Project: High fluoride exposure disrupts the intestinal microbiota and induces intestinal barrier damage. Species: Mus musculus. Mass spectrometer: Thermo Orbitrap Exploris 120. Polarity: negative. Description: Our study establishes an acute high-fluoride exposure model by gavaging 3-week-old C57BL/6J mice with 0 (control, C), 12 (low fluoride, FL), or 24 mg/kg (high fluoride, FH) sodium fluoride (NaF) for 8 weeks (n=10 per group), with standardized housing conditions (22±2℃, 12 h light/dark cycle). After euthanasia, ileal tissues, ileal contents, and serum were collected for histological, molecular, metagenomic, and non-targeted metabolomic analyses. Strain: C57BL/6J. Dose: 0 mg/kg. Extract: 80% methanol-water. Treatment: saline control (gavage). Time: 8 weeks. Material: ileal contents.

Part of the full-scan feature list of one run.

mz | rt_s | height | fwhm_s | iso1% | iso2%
479.736 | 263 | 2.5e6 | 2 | 48 | -
411.238 | 263 | 2.2e6 | 3 | - | -
536.278 | 263 | 1.5e6 | 3 | 73 | -
525.251 | 263 | 1.5e6 | 7 | - | -
928.508 | 263 | 1.4e6 | 2 | 49 | -
443.192 | 263 | 1.3e6 | 4 | - | -
860.497 | 263 | 1.1e6 | 2 | 61 | 26
459.251 | 263 | 7.7e5 | 3 | - | -
407.207 | 263 | 7.6e5 | 1 | - | -
864.528 | 263 | 7.1e5 | 1 | - | -
578.244 | 263 | 6.3e5 | 5 | - | -
377.174 | 263 | 5.4e5 | 3 | - | -
503.231 | 263 | 5.3e5 | 4 | - | -
871.280 | 263 | 1.9e6 | 3 | 43 | -
498.226 | 263 | 6.8e5 | 3 | - | -
454.117 | 263 | 6.5e5 | 2 | - | -
474.216 | 263 | 5.9e5 | 2 | - | -
393.194 | 263 | 5.4e5 | 6 | - | -
451.128 | 263 | 5.1e5 | 5 | - | -
573.788 | 263 | 3.6e6 | 3 | 62 | -
533.304 | 263 | 2.1e6 | 6 | - | -
978.614 | 263 | 7.1e5 | 3 | - | -
589.312 | 263 | 6.1e5 | 2 | - | -
568.294 | 263 | 5.7e5 | 6 | - | -
418.227 | 263 | 5.3e5 | 4 | - | -
567.317 | 264 | 4.0e6 | 2 | - | -
993.606 | 264 | 2.0e6 | 2 | 68 | 83
545.776 | 264 | 1.5e6 | 2 | - | -
498.325 | 264 | 1.4e6 | 3 | - | -
197.807 | 264 | 9.7e5 | 6 | - | -
521.324 | 264 | 9.7e5 | 2 | - | -
195.811 | 264 | 9.0e5 | 5 | - | -
313.119 | 264 | 5.9e5 | 2 | - | -
199.805 | 264 | 5.1e5 | 4 | - | -
393.264 | 264 | 5.1e5 | 4 | - | -
509.277 | 264 | 2.2e6 | 2 | - | -
544.273 | 264 | 2.0e6 | 1 | 80 | -
405.187 | 264 | 1.4e6 | 2 | - | -
479.300 | 264 | 1.0e6 | 8 | 39 | -
569.333 | 264 | 8.8e5 | 3 | - | -
